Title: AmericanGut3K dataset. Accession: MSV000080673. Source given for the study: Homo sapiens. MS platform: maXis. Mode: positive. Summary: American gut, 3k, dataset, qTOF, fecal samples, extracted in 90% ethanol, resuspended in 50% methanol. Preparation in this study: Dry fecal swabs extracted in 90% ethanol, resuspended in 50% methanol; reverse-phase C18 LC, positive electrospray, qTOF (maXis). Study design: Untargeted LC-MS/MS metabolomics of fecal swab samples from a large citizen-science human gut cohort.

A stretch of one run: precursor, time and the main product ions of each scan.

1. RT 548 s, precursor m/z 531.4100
85.103 ... 376
99.115 ... 311
105.001 ... 999
175.133 ... 506
190.892 ... 571
193.096 ... 260
197.922 ... 376
271.101 ... 389
273.197 ... 714
275.167 ... 376
276.923 ... 298
288.963 ... 298
291.198 ... 986
315.060 ... 415
345.201 ... 571
362.262 ... 285
362.801 ... 285
397.200 ... 324
445.259 ... 337
529.277 ... 350
529.335 ... 415
529.383 ... 324

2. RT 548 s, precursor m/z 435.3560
98.984 ... 999
116.994 ... 91
119.087 ... 101
121.101 ... 78
133.086 ... 82
157.053 ... 65
267.172 ... 59
270.311 ... 82
283.122 ... 78
305.186 ... 88
375.179 ... 62
375.811 ... 55
381.310 ... 52
383.190 ... 82
391.961 ... 59
419.431 ... 137
432.291 ... 78
433.362 ... 75

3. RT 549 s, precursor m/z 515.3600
84.045 ... 609
105.041 ... 414
133.088 ... 512
149.045 ... 536
149.132 ... 828
186.943 ... 779
191.898 ... 463
219.147 ... 560
284.272 ... 609
285.264 ... 487
304.107 ... 633
316.769 ... 536
371.159 ... 512
411.262 ... 536
460.792 ... 731
463.419 ... 512
475.253 ... 512
495.831 ... 706
512.516 ... 999
513.139 ... 439
513.374 ... 682
513.496 ... 633

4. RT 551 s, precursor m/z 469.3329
123.081 ... 509
133.085 ... 585
134.084 ... 585
149.127 ... 754
171.141 ... 377
223.212 ... 339
237.169 ... 415
240.155 ... 735
264.243 ... 415
270.315 ... 528
378.191 ... 509
379.150 ... 339
407.208 ... 528
421.352 ... 999
422.339 ... 471
435.300 ... 415
451.876 ... 547
466.409 ... 754
466.529 ... 999
467.306 ... 434
467.542 ... 811

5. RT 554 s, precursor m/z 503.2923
121.032 ... 262
135.102 ... 262
166.157 ... 238
167.127 ... 274
179.040 ... 428
187.057 ... 321
216.099 ... 345
242.283 ... 250
260.064 ... 286
274.269 ... 428
340.916 ... 262
353.230 ... 190
395.258 ... 393
413.435 ... 214
439.212 ... 333
454.328 ... 226
457.269 ... 999
500.283 ... 202
501.318 ... 369
501.382 ... 750

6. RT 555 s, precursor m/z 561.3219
124.083 ... 63
132.951 ... 93
158.124 ... 68
169.079 ... 73
175.134 ... 129
221.191 ... 83
253.139 ... 78
282.281 ... 823
299.296 ... 68
309.342 ... 156
310.268 ... 71
310.309 ... 914
314.324 ... 63
359.372 ... 68
364.175 ... 66
411.280 ... 63
427.158 ... 76
515.319 ... 192
559.379 ... 999
559.465 ... 90
559.515 ... 171
561.323 ... 897

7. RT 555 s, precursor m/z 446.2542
119.084 ... 178
133.085 ... 163
149.019 ... 356
205.046 ... 124
225.043 ... 203
226.111 ... 119
249.183 ... 104
255.235 ... 94
294.157 ... 84
305.092 ... 89
341.202 ... 227
365.988 ... 89
385.164 ... 99
399.233 ... 203
416.965 ... 114
443.304 ... 114
443.334 ... 79
444.343 ... 999

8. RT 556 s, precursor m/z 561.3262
84.042 ... 107
87.049 ... 125
90.973 ... 71
137.094 ... 71
226.070 ... 92
253.144 ... 76
279.223 ... 68
281.290 ... 167
282.280 ... 724
299.306 ... 212
309.325 ... 110
310.311 ... 669
362.791 ... 76
443.271 ... 76
488.328 ... 97
515.301 ... 81
553.159 ... 68
558.370 ... 112
558.409 ... 78
559.377 ... 999
559.513 ... 534
561.326 ... 886

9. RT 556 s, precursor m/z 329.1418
79.054 ... 649
89.059 ... 450
97.103 ... 624
152.081 ... 999
162.898 ... 524
208.112 ... 450
281.046 ... 400
284.807 ... 425
293.294 ... 624
309.222 ... 425
310.312 ... 874
327.221 ... 575

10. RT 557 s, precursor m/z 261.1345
162.092 ... 71
162.911 ... 63
174.949 ... 71
204.849 ... 74
215.106 ... 54
216.144 ... 66
217.104 ... 63
261.132 ... 999

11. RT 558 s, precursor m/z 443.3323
87.039 ... 79
89.058 ... 133
107.968 ... 121
125.018 ... 117
138.079 ... 104
176.078 ... 100
197.043 ... 125
203.086 ... 83
249.185 ... 79
283.094 ... 75
296.145 ... 79
323.146 ... 79
399.230 ... 204
400.261 ... 79
417.010 ... 108
440.427 ... 96
441.127 ... 71
441.215 ... 75
441.288 ... 92
441.362 ... 92
443.336 ... 999

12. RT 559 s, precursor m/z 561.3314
80.939 ... 51
87.043 ... 80
98.071 ... 57
167.073 ... 51
169.043 ... 64
190.905 ... 57
239.241 ... 59
281.290 ... 118
282.278 ... 701
299.305 ... 89
309.327 ... 68
310.312 ... 813
311.150 ... 70
407.136 ... 55
509.483 ... 66
515.328 ... 178
516.327 ... 121
544.395 ... 49
559.385 ... 999
559.522 ... 277
559.765 ... 59
561.329 ... 500

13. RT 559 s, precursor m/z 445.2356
97.100 ... 185
99.080 ... 135
119.958 ... 85
166.095 ... 155
167.035 ... 115
186.075 ... 115
217.038 ... 120
219.120 ... 80
223.071 ... 95
278.191 ... 110
399.238 ... 629
443.210 ... 80
443.240 ... 120
443.336 ... 999

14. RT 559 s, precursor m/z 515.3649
102.056 ... 50
133.085 ... 47
176.118 ... 63
181.849 ... 54
190.904 ... 169
219.155 ... 50
232.093 ... 42
283.259 ... 84
285.177 ... 44
290.837 ... 49
301.164 ... 52
344.981 ... 40
383.767 ... 44
444.822 ... 47
459.129 ... 47
469.303 ... 106
495.390 ... 42
512.507 ... 158
513.195 ... 63
513.418 ... 73
513.506 ... 73
515.358 ... 999

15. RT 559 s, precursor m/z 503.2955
165.047 ... 444
165.102 ... 476
167.074 ... 333
168.037 ... 508
190.907 ... 317
220.881 ... 301
228.937 ... 301
240.229 ... 397
243.855 ... 301
329.047 ... 888
399.231 ... 270
407.816 ... 444
457.282 ... 476
458.278 ... 270
459.173 ... 460
477.407 ... 349
501.001 ... 285
501.371 ... 999

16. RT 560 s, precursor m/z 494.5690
87.042 ... 49
97.063 ... 29
163.003 ... 39
190.873 ... 38
195.118 ... 38
270.318 ... 39
271.889 ... 33
285.153 ... 29
287.093 ... 24
322.895 ... 33
354.782 ... 49
355.181 ... 26
361.812 ... 44
379.665 ... 30
405.740 ... 35
415.223 ... 35
437.221 ... 30
466.919 ... 50
476.814 ... 39
478.452 ... 32
492.552 ... 35
494.569 ... 999

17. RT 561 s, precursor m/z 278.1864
97.065 ... 526
113.058 ... 368
117.071 ... 456
131.077 ... 526
137.134 ... 613
155.082 ... 315
156.006 ... 823
181.993 ... 368
195.912 ... 280
218.099 ... 491
219.167 ... 578
233.128 ... 999
234.135 ... 508

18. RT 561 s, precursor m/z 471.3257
133.082 ... 26
161.091 ... 29
164.044 ... 37
164.908 ... 26
239.146 ... 43
255.130 ... 46
284.083 ... 33
284.811 ... 27
287.002 ... 27
301.178 ... 27
304.152 ... 39
304.973 ... 34
305.835 ... 30
308.056 ... 34
350.314 ... 30
363.176 ... 26
434.199 ... 50
468.320 ... 34
468.543 ... 43
469.212 ... 33
469.317 ... 106
471.328 ... 999

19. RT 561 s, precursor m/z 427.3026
117.090 ... 123
131.091 ... 106
165.086 ... 69
186.126 ... 132
217.193 ... 77
243.165 ... 63
255.124 ... 69
275.168 ... 77
319.293 ... 69
339.345 ... 52
354.346 ... 57
371.101 ... 69
381.242 ... 66
408.385 ... 72
421.414 ... 55
425.178 ... 66
425.222 ... 52
425.254 ... 46
427.298 ... 999

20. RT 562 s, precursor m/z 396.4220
90.963 ... 89
135.101 ... 99
158.964 ... 125
175.124 ... 122
200.199 ... 73
244.963 ... 86
245.222 ... 99
377.175 ... 109
380.353 ... 73
392.887 ... 66
393.300 ... 53
394.340 ... 132
394.786 ... 82
396.425 ... 999

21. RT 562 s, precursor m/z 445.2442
80.949 ... 58
84.042 ... 87
138.050 ... 66
149.092 ... 58
167.054 ... 69
218.913 ... 53
252.141 ... 114
257.027 ... 69
283.164 ... 103
299.151 ... 85
310.382 ... 64
317.139 ... 53
352.154 ... 56
353.238 ... 48
384.253 ... 72
399.220 ... 45
400.246 ... 98
403.782 ... 53
422.170 ... 45
441.919 ... 61
443.335 ... 798
445.242 ... 999

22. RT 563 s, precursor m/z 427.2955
90.973 ... 586
118.101 ... 847
132.992 ... 435
147.119 ... 652
149.047 ... 543
171.044 ... 586
173.097 ... 586
237.210 ... 652
293.074 ... 435
336.106 ... 608
337.346 ... 999
341.049 ... 413
344.281 ... 891
347.853 ... 521
359.893 ... 413
369.139 ... 652
382.324 ... 413
388.993 ... 586
409.413 ... 456
425.206 ... 586
425.303 ... 500
425.462 ... 739

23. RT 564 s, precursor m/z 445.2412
149.024 ... 66
167.037 ... 58
184.064 ... 69
203.180 ... 63
208.903 ... 61
285.164 ... 66
299.080 ... 63
305.174 ... 45
307.112 ... 82
307.182 ... 47
341.182 ... 50
354.234 ... 61
359.028 ... 42
389.274 ... 97
399.238 ... 192
400.245 ... 66
401.235 ... 55
430.881 ... 47
443.274 ... 113
443.306 ... 364
443.331 ... 538
445.239 ... 999

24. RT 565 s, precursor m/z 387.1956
254.250 ... 29
259.209 ... 26
323.167 ... 20
339.342 ... 26
341.190 ... 89
351.189 ... 38
376.719 ... 20
385.257 ... 157
385.293 ... 125
385.356 ... 24
387.200 ... 999

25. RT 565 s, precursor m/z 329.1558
107.072 ... 50
149.132 ... 68
151.068 ... 44
162.906 ... 144
163.001 ... 68
199.093 ... 94
207.132 ... 71
230.246 ... 141
239.211 ... 86
270.105 ... 50
283.157 ... 60
310.313 ... 71
329.156 ... 999

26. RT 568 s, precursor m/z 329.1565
96.085 ... 89
158.964 ... 62
165.119 ... 108
185.058 ... 65
215.167 ... 65
239.238 ... 49
263.163 ... 57
265.159 ... 54
283.155 ... 151
329.156 ... 999

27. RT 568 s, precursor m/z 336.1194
111.119 ... 73
113.086 ... 65
114.094 ... 62
117.068 ... 43
133.105 ... 54
141.167 ... 92
150.952 ... 110
165.124 ... 54
168.101 ... 48
179.099 ... 94
183.074 ... 73
184.186 ... 86
237.226 ... 62
273.185 ... 97
291.213 ... 54
321.319 ... 116
334.102 ... 65
334.241 ... 86
336.121 ... 999

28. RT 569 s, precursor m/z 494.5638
90.976 ... 36
123.114 ... 44
133.081 ... 29
145.086 ... 39
183.064 ... 32
243.293 ... 28
270.300 ... 50
283.251 ... 34
284.794 ... 32
327.138 ... 35
331.219 ... 42
363.170 ... 41
427.183 ... 29
435.264 ... 28
447.229 ... 41
448.220 ... 31
449.897 ... 31
460.833 ... 61
465.266 ... 28
465.456 ... 31
487.821 ... 41
494.564 ... 999

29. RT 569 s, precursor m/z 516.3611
137.082 ... 221
146.955 ... 207
180.880 ... 186
190.903 ... 999
195.092 ... 186
209.077 ... 200
227.201 ... 150
230.089 ... 214
240.882 ... 157
281.059 ... 171
290.824 ... 614
321.260 ... 321
325.030 ... 200
375.028 ... 150
380.388 ... 207
495.783 ... 150
499.312 ... 178
513.345 ... 350
513.375 ... 221
513.501 ... 350
514.096 ... 278
514.341 ... 371

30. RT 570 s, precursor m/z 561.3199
112.116 ... 67
117.096 ... 94
145.088 ... 73
168.029 ... 67
210.104 ... 58
260.889 ... 58
281.292 ... 100
282.284 ... 337
284.297 ... 69
299.036 ... 71
310.310 ... 277
311.297 ... 60
408.300 ... 58
415.228 ... 62
469.314 ... 60
472.546 ... 58
478.701 ... 58
491.365 ... 60
515.326 ... 67
559.380 ... 924
559.524 ... 495
561.325 ... 999

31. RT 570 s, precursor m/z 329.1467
98.986 ... 847
104.023 ... 878
125.057 ... 696
155.103 ... 757
162.997 ... 817
178.121 ... 787
181.067 ... 999
198.140 ... 635
242.941 ... 635
253.211 ... 969
259.178 ... 635
270.981 ... 666
282.823 ... 787
283.164 ... 938
284.811 ... 605
327.247 ... 878

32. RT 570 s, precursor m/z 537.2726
90.975 ... 86
161.128 ... 66
197.155 ... 68
225.063 ... 59
229.139 ... 63
264.269 ... 88
281.725 ... 72
282.280 ... 999
283.282 ... 156
285.007 ... 63
299.309 ... 72
300.308 ... 77
311.285 ... 66
372.110 ... 75
419.177 ... 68
485.428 ... 68
497.017 ... 88
507.799 ... 66
534.326 ... 93
534.365 ... 115
534.631 ... 70
535.312 ... 174

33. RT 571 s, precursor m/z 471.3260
80.944 ... 94
115.075 ... 37
140.068 ... 32
207.106 ... 37
215.089 ... 30
227.115 ... 47
238.970 ... 31
254.132 ... 58
302.818 ... 28
307.071 ... 37
325.898 ... 31
392.228 ... 28
400.351 ... 38
430.287 ... 44
454.310 ... 34
467.826 ... 31
468.827 ... 71
469.210 ... 32
469.258 ... 40
469.326 ... 165
469.385 ... 32
471.328 ... 999

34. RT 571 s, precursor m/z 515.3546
85.101 ... 54
175.134 ... 46
190.901 ... 45
191.023 ... 46
262.831 ... 41
283.252 ... 55
291.840 ... 50
303.877 ... 59
322.998 ... 48
336.189 ... 43
349.113 ... 45
355.203 ... 54
382.416 ... 75
429.278 ... 45
450.965 ... 55
471.339 ... 45
477.507 ... 61
512.248 ... 41
512.519 ... 71
513.271 ... 43
513.347 ... 80
515.353 ... 999

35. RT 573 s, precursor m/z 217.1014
90.977 ... 196
158.091 ... 48
176.117 ... 55
198.155 ... 63
203.125 ... 71
217.102 ... 999

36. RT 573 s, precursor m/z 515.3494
89.059 ... 42
154.093 ... 42
180.873 ... 41
184.890 ... 49
190.903 ... 93
200.012 ... 39
299.049 ... 63
305.065 ... 44
312.115 ... 36
341.315 ... 56
390.748 ... 44
427.256 ... 42
446.985 ... 39
495.366 ... 36
507.817 ... 37
510.618 ... 36
512.209 ... 36
512.500 ... 73
513.002 ... 59
513.382 ... 75
513.513 ... 63
515.356 ... 999

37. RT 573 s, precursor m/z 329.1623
80.948 ... 696
90.974 ... 696
162.012 ... 999
163.146 ... 636
166.087 ... 908
175.115 ... 878
184.886 ... 757
194.205 ... 606
207.127 ... 847
217.125 ... 939
244.081 ... 606
248.241 ... 484
250.216 ... 817
308.833 ... 545
327.180 ... 817

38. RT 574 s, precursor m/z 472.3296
162.009 ... 281
169.077 ... 200
173.006 ... 178
212.241 ... 141
267.124 ... 185
268.137 ... 133
282.961 ... 318
299.255 ... 141
311.284 ... 244
316.844 ... 163
356.882 ... 200
384.171 ... 222
410.953 ... 141
469.246 ... 133
469.329 ... 126
469.411 ... 133
469.684 ... 289
472.330 ... 999

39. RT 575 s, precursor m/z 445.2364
90.976 ... 45
148.090 ... 56
159.121 ... 54
201.882 ... 41
219.173 ... 37
227.024 ... 35
247.193 ... 65
275.154 ... 32
277.072 ... 61
279.100 ... 33
307.187 ... 43
314.019 ... 30
327.107 ... 67
339.375 ... 58
399.244 ... 154
400.268 ... 60
409.332 ... 47
424.957 ... 32
430.090 ... 39
443.109 ... 32
443.332 ... 374
445.242 ... 999

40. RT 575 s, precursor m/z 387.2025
80.949 ... 115
117.142 ... 34
211.090 ... 32
283.155 ... 25
296.327 ... 32
317.928 ... 39
341.200 ... 32
342.194 ... 27
368.228 ... 25
369.129 ... 28
370.256 ... 27
382.079 ... 25
385.254 ... 361
385.411 ... 22
387.197 ... 999

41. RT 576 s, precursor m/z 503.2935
136.038 ... 312
144.085 ... 562
162.908 ... 275
168.042 ... 362
183.061 ... 512
243.154 ... 374
333.348 ... 287
362.998 ... 374
399.202 ... 262
400.243 ... 487
415.226 ... 362
437.184 ... 300
437.920 ... 524
446.288 ... 250
457.270 ... 887
469.310 ... 287
495.823 ... 574
500.380 ... 424
500.509 ... 337
501.314 ... 662
501.339 ... 999
501.384 ... 811

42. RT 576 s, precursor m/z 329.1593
80.948 ... 66
106.080 ... 52
124.082 ... 49
165.111 ... 54
207.124 ... 88
207.206 ... 74
262.977 ... 91
270.322 ... 52
281.907 ... 61
282.165 ... 47
282.290 ... 47
283.153 ... 133
286.315 ... 74
286.998 ... 59
290.821 ... 71
303.820 ... 49
327.132 ... 101
327.210 ... 106
327.267 ... 115
329.158 ... 999

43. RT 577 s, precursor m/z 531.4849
190.901 ... 104
195.008 ... 50
223.194 ... 50
266.109 ... 50
297.138 ... 67
354.839 ... 65
365.024 ... 65
366.770 ... 47
394.282 ... 85
408.774 ... 55
476.328 ... 70
485.569 ... 65
485.825 ... 50
504.327 ... 55
511.435 ... 62
519.303 ... 55
528.360 ... 129
528.433 ... 52
529.073 ... 72
529.262 ... 62
529.330 ... 80
531.490 ... 999

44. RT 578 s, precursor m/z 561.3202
90.977 ... 50
123.123 ... 56
183.053 ... 44
206.138 ... 63
225.061 ... 45
281.294 ... 72
299.300 ... 66
303.237 ... 45
310.307 ... 271
327.340 ... 52
333.310 ... 50
445.378 ... 61
455.081 ... 53
457.284 ... 45
459.264 ... 41
461.351 ... 42
507.333 ... 41
513.364 ... 47
558.385 ... 41
559.324 ... 58
559.378 ... 999
559.523 ... 639

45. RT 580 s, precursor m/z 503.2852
80.944 ... 47
84.042 ... 34
180.798 ... 32
279.233 ... 37
294.221 ... 37
321.168 ... 36
327.987 ... 44
335.185 ... 44
342.190 ... 42
383.219 ... 44
384.283 ... 37
399.237 ... 39
400.972 ... 36
402.347 ... 78
402.974 ... 42
407.297 ... 47
411.263 ... 34
457.274 ... 207
482.827 ... 32
500.382 ... 44
501.342 ... 139
503.284 ... 999

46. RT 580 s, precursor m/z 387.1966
80.947 ... 31
107.082 ... 26
167.885 ... 74
170.087 ... 43
184.888 ... 53
209.115 ... 33
266.189 ... 41
283.153 ... 128
283.271 ... 31
284.814 ... 36
305.175 ... 38
322.129 ... 33
327.205 ... 30
341.191 ... 130
342.194 ... 41
383.185 ... 49
384.844 ... 36
385.157 ... 33
385.260 ... 315
385.293 ... 146
387.198 ... 999

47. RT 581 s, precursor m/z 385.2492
131.066 ... 74
133.060 ... 50
133.087 ... 110
216.917 ... 55
217.043 ... 52
222.116 ... 52
225.077 ... 63
226.947 ... 58
233.054 ... 47
302.759 ... 88
338.344 ... 209
339.349 ... 58
341.168 ... 74
341.198 ... 127
383.205 ... 165
383.277 ... 630
385.255 ... 999

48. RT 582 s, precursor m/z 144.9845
121.966 ... 999
131.963 ... 125
133.940 ... 37
144.982 ... 394

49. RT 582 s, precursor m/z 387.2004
80.943 ... 37
129.049 ... 65
130.952 ... 52
189.011 ... 39
197.120 ... 40
217.778 ... 73
218.926 ... 62
220.001 ... 42
225.041 ... 31
255.160 ... 33
290.104 ... 77
319.164 ... 50
321.112 ... 37
339.356 ... 31
341.191 ... 98
351.018 ... 58
368.296 ... 54
371.200 ... 56
384.328 ... 40
385.255 ... 497
385.343 ... 52
387.198 ... 999

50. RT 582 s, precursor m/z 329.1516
124.086 ... 999
127.077 ... 500
162.107 ... 521
207.122 ... 348
211.098 ... 586
219.210 ... 521
225.115 ... 500
238.837 ... 543
284.153 ... 413
327.261 ... 825

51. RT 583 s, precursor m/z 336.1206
111.042 ... 76
121.998 ... 96
128.074 ... 82
164.086 ... 93
168.867 ... 55
170.152 ... 96
207.100 ... 53
210.873 ... 76
226.222 ... 93
277.066 ... 79
278.199 ... 91
279.122 ... 53
288.763 ... 61
300.798 ... 61
317.076 ... 102
321.313 ... 47
334.107 ... 82
336.121 ... 999

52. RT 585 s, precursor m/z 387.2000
123.042 ... 28
143.087 ... 43
149.930 ... 27
205.200 ... 35
216.926 ... 36
247.165 ... 32
271.157 ... 32
279.196 ... 32
283.226 ... 22
320.889 ... 25
325.002 ... 35
329.167 ... 36
341.190 ... 98
342.203 ... 45
346.990 ... 28
367.328 ... 28
385.261 ... 385
387.201 ... 999

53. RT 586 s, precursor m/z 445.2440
82.946 ... 55
107.971 ... 44
140.063 ... 48
172.038 ... 66
177.126 ... 50
183.099 ... 59
220.971 ... 61
223.065 ... 46
226.949 ... 50
278.923 ... 55
309.796 ... 48
337.233 ... 53
341.195 ... 48
361.241 ... 50
399.128 ... 57
399.236 ... 248
425.316 ... 46
428.998 ... 68
443.229 ... 81
443.295 ... 250
443.330 ... 252
445.242 ... 999

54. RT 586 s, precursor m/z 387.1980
90.977 ... 52
114.082 ... 35
133.084 ... 66
170.194 ... 30
193.023 ... 35
216.927 ... 49
283.154 ... 30
306.881 ... 31
339.336 ... 63
341.056 ... 35
341.193 ... 115
385.131 ... 31
385.224 ... 61
385.259 ... 230
385.299 ... 110
385.334 ... 40
387.199 ... 999

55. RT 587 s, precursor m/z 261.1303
118.970 ... 68
156.081 ... 84
243.868 ... 56
261.132 ... 999

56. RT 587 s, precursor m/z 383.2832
87.040 ... 375
115.036 ... 430
126.059 ... 305
135.115 ... 264
145.039 ... 264
203.132 ... 333
204.087 ... 347
250.151 ... 291
292.306 ... 264
319.014 ... 236
319.151 ... 333
322.162 ... 264
323.189 ... 291
338.345 ... 999
339.338 ... 250
381.209 ... 305

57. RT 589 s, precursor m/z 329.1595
90.976 ... 139
109.099 ... 39
161.099 ... 39
166.092 ... 37
237.116 ... 68
253.080 ... 39
273.169 ... 33
283.144 ... 48
285.094 ... 39
303.181 ... 43
329.157 ... 999

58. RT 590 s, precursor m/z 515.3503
137.004 ... 63
161.051 ... 55
190.903 ... 101
191.903 ... 55
218.921 ... 55
256.268 ... 87
284.266 ... 32
306.968 ... 34
377.258 ... 49
388.240 ... 36
444.993 ... 34
469.313 ... 34
469.347 ... 45
470.318 ... 61
491.033 ... 43
512.259 ... 59
512.504 ... 91
512.954 ... 39
513.404 ... 95
513.510 ... 73
515.353 ... 999

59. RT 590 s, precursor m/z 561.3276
87.045 ... 68
227.052 ... 48
228.967 ... 52
256.268 ... 58
258.111 ... 52
282.279 ... 192
310.306 ... 99
327.320 ... 77
377.988 ... 50
392.969 ... 62
425.256 ... 58
427.307 ... 54
457.272 ... 52
473.283 ... 66
489.060 ... 52
515.314 ... 66
515.348 ... 74
516.334 ... 81
559.129 ... 85
559.381 ... 949
559.513 ... 550
561.329 ... 999

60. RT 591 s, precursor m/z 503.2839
80.939 ... 62
167.042 ... 56
227.846 ... 37
244.849 ... 60
303.191 ... 39
309.166 ... 41
333.095 ... 64
365.997 ... 49
367.216 ... 43
374.823 ... 43
399.240 ... 171
441.229 ... 68
444.339 ... 45
457.281 ... 169
458.288 ... 39
459.266 ... 56
479.846 ... 43
500.787 ... 84
501.330 ... 233
501.372 ... 76
501.760 ... 62
503.287 ... 999

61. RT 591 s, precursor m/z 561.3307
121.066 ... 40
144.075 ... 39
148.087 ... 51
150.934 ... 77
282.277 ... 144
288.981 ... 37
310.308 ... 66
336.136 ... 63
436.983 ... 43
437.192 ... 44
457.277 ... 92
467.010 ... 44
515.321 ... 126
524.016 ... 44
542.399 ... 39
559.136 ... 57
559.295 ... 40
559.383 ... 999
559.448 ... 68
559.519 ... 279
559.568 ... 47
561.323 ... 893

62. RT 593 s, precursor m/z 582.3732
87.043 ... 82
117.088 ... 76
190.913 ... 111
200.131 ... 122
226.943 ... 67
242.096 ... 79
259.088 ... 84
264.177 ... 73
282.283 ... 265
295.322 ... 99
299.306 ... 143
327.261 ... 79
352.982 ... 76
435.041 ... 70
522.595 ... 70
533.883 ... 82
539.253 ... 76
559.852 ... 87
565.535 ... 79
580.386 ... 134
580.410 ... 125
582.372 ... 999

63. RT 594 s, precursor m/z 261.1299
140.068 ... 120
201.866 ... 97
244.007 ... 74
261.129 ... 999
